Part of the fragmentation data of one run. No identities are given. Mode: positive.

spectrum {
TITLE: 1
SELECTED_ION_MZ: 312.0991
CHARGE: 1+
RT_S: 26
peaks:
225.0304|100
207.0436|49
252.0775|19
178.9884|12
312.0965|12
209.0352|11
268.1063|7
238.0618|6
294.1425|5
72.0818|3
213.1234|3
70.0661|3
253.0249|2
179.9958|2
181.0043|2
}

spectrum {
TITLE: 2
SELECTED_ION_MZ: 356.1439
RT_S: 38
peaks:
312.1527|100
356.1419|33
255.1317|23
70.0654|11
268.1265|9
294.1423|9
312.1178|8
259.1287|7
338.1685|5
326.1356|4
338.1322|3
162.0758|3
211.1042|2
321.8684|2
}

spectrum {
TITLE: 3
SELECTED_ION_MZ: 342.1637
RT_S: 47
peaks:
342.1660|100
312.1527|16
324.1521|10
255.1307|5
303.0371|5
85.8837|4
334.8173|4
314.3254|4
}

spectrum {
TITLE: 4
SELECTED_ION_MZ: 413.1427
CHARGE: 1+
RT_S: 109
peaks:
413.1419|100
152.0323|10
284.1771|9
100.1392|6
52.9559|5
}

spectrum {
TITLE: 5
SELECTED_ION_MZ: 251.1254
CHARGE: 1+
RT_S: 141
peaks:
251.1256|100
120.0809|18
146.0600|12
244.2769|5
113.1206|5
88.0392|5
225.2457|5
197.0121|5
}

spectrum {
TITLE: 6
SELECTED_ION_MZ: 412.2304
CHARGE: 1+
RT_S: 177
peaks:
325.1619|100
412.2303|31
309.1668|20
353.1568|4
}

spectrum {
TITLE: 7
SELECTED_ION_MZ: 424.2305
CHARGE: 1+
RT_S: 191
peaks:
337.1620|100
424.2304|27
321.1673|21
365.1582|5
70.0654|3
236.1483|3
}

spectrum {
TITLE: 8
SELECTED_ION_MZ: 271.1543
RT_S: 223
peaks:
133.1011|100
151.1117|69
271.1512|58
109.1012|53
81.0701|30
159.0803|28
91.0542|27
107.0853|26
105.0698|24
67.0546|23
93.0699|20
123.1167|15
57.0340|13
85.0285|12
169.1223|12
253.1420|10
175.1121|9
157.1012|9
69.0703|8
85.0647|8
83.0493|8
185.0960|7
95.0852|7
161.0964|7
215.1277|6
99.0436|6
131.0851|6
79.0543|6
109.0646|5
97.0645|5
119.0857|5
71.0495|4
179.1064|4
95.0491|4
203.1058|4
121.1009|4
}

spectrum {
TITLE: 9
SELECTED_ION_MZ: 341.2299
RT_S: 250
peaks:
269.0443|100
323.0548|90
287.0549|77
341.2298|16
295.0601|3
241.0492|2
}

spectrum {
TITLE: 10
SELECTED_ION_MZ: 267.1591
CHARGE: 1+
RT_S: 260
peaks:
137.0597|100
81.0700|33
249.1501|21
91.0541|21
119.0854|20
249.1110|20
107.0855|20
177.0906|20
133.1005|19
105.0700|19
95.0856|19
67.0545|19
79.0542|19
120.0809|18
93.0699|17
139.1231|16
221.1168|16
157.1014|15
203.1432|14
81.0336|14
69.0703|14
83.0493|13
109.0649|12
147.1168|12
95.0491|11
151.0756|11
57.0340|11
231.1377|11
129.0700|10
83.0857|10
185.1328|10
97.0648|10
121.1011|10
145.1009|10
111.0440|10
149.0960|8
}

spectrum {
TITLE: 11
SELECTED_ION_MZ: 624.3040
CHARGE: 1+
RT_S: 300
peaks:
465.2819|100
236.1491|42
501.2599|27
537.2368|27
486.3791|22
624.3031|22
449.2889|12
447.2716|11
522.3545|7
493.2789|7
565.2316|5
353.1935|4
588.3281|4
529.2552|3
70.0654|3
174.1489|2
249.0760|2
95.0856|2
60.0813|2
}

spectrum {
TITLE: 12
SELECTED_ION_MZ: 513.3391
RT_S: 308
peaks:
513.3397|100
453.3187|31
236.1490|11
237.1525|5
495.3512|3
70.0655|1
67.0545|1
149.1322|1
107.0854|1
373.2340|1
277.2166|1
351.2547|1
58.0656|1
133.1014|1
145.1037|1
144.1017|1
114.1028|1
93.0701|1
126.1694|1
85.0287|1
70.9600|1
112.0676|1
}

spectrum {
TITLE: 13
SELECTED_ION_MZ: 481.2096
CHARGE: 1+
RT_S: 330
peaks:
409.2559|100
445.2327|14
481.2084|10
}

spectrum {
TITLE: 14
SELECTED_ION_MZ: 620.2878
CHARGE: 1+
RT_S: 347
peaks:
236.1492|100
620.2862|12
144.1019|10
58.0656|8
602.2734|5
162.1128|5
548.3354|3
107.0857|3
414.3562|2
494.3467|2
81.0701|2
}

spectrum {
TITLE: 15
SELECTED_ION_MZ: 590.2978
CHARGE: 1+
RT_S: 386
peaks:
431.2766|100
415.2820|40
503.2292|34
590.2978|21
467.2548|10
518.3451|7
174.1486|4
459.2694|3
554.3224|3
451.2565|2
487.2404|2
535.4924|2
}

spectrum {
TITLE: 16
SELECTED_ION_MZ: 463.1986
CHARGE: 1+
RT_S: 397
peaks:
391.2453|100
463.1981|35
427.2217|26
81.0700|4
93.0700|3
69.0701|3
95.0855|3
67.0545|3
277.2158|3
164.1070|3
109.1012|2
121.1011|2
357.2039|2
133.1012|2
79.0544|2
}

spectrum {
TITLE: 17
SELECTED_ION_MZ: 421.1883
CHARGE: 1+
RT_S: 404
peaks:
349.2349|100
385.2115|18
421.1879|13
331.2242|2
}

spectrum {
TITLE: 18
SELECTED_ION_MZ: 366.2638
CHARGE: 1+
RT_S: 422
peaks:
366.2670|100
307.2268|21
306.2423|12
324.2530|12
140.1433|11
292.2272|10
275.2005|9
154.1226|9
125.0959|7
97.1012|7
81.0700|6
163.1121|5
334.2376|5
107.0857|5
67.0545|4
95.0854|4
274.2162|4
182.1541|4
55.0548|4
83.0856|4
95.0492|4
93.0698|3
149.0962|3
109.1011|3
69.0703|3
79.0544|3
105.0699|3
165.1271|3
177.1273|2
123.1165|2
264.2321|2
133.1012|2
236.1647|2
203.1283|2
145.1007|2
135.1170|2
}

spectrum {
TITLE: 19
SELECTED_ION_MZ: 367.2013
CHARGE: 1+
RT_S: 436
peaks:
331.2242|100
81.0700|4
95.0854|4
109.1010|3
69.0700|3
93.0699|3
121.1012|3
67.0545|3
329.2102|3
83.0856|2
275.2012|2
}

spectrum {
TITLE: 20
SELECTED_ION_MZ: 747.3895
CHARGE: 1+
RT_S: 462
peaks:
177.0498|100
159.0393|39
291.1179|30
273.1073|22
405.1858|18
387.1750|9
97.0648|6
519.2532|5
115.0754|4
501.2418|3
219.0604|3
62.9823|3
104.9922|3
633.3221|2
365.1921|2
}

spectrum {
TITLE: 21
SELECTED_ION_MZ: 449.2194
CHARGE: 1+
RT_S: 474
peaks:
377.2661|100
413.2427|13
331.2248|11
349.2347|6
277.2163|5
449.2215|5
295.2268|3
155.1427|3
95.0855|3
81.0701|2
221.1143|2
309.2426|2
113.0962|2
}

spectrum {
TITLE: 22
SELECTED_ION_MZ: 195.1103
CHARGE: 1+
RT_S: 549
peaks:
195.1086|100
108.0055|15
136.0477|14
110.0939|8
184.0248|6
94.9475|6
127.8474|6
58.0656|6
}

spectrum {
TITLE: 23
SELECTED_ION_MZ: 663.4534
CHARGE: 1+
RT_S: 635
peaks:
495.2657|100
439.2034|68
383.1417|39
551.3252|38
57.0704|25
327.0787|25
607.3920|19
252.7696|7
493.3145|6
233.7918|6
336.2873|5
51.9439|5
}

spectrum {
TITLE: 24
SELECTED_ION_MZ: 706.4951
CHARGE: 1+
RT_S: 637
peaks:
495.2662|100
439.2023|68
383.1395|37
551.3272|37
607.3926|28
57.0703|16
327.0745|11
217.7518|6
517.7214|6
443.8793|6
56.9385|6
145.1537|5
154.9278|5
}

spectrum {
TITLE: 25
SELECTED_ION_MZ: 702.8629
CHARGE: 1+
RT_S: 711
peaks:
226.9514|100
158.9640|52
90.9766|41
362.9260|13
294.9392|4
430.9149|2
}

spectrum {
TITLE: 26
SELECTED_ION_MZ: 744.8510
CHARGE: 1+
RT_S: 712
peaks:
200.9520|100
64.9778|54
336.9271|23
226.9509|7
90.9765|6
404.9147|5
270.1781|3
158.9639|3
491.5956|2
173.1959|2
}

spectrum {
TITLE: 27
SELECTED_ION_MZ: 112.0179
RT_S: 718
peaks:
89.0019|100
70.9421|48
98.0072|47
88.9524|28
88.0042|6
106.9628|6
79.9966|2
107.0125|2
}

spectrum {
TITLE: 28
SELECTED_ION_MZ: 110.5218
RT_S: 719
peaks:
87.0041|100
88.0042|33
77.9989|25
97.0095|10
96.0092|4
72.9373|4
90.9476|4
108.9582|2
}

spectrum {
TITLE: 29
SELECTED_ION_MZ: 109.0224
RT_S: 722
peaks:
86.0064|100
67.9352|64
77.0013|15
95.0116|9
72.9374|4
90.9477|4
85.9456|4
103.9559|3
68.9430|2
70.9421|2
}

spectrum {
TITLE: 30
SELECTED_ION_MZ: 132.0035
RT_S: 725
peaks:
72.9374|100
113.9637|81
90.9477|78
88.0043|59
122.0192|55
90.9032|34
62.9295|34
97.0095|32
121.9661|31
89.0020|29
99.0033|27
108.9583|24
98.0072|14
115.9640|8
108.9139|6
73.0286|4
117.9594|4
100.0242|3
78.9991|3
103.9554|3
126.9244|3
104.0087|2
100.0134|2
}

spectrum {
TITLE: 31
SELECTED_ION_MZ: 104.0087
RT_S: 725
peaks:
97.0076|100
62.9294|40
78.9972|14
99.0033|9
60.9869|5
58.0656|2
}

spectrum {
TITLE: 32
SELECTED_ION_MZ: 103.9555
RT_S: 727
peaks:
97.0076|100
62.9295|33
78.9972|13
99.0032|10
60.9869|5
58.0656|3
}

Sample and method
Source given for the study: environmental samples
Instrument: Q Exactive
Study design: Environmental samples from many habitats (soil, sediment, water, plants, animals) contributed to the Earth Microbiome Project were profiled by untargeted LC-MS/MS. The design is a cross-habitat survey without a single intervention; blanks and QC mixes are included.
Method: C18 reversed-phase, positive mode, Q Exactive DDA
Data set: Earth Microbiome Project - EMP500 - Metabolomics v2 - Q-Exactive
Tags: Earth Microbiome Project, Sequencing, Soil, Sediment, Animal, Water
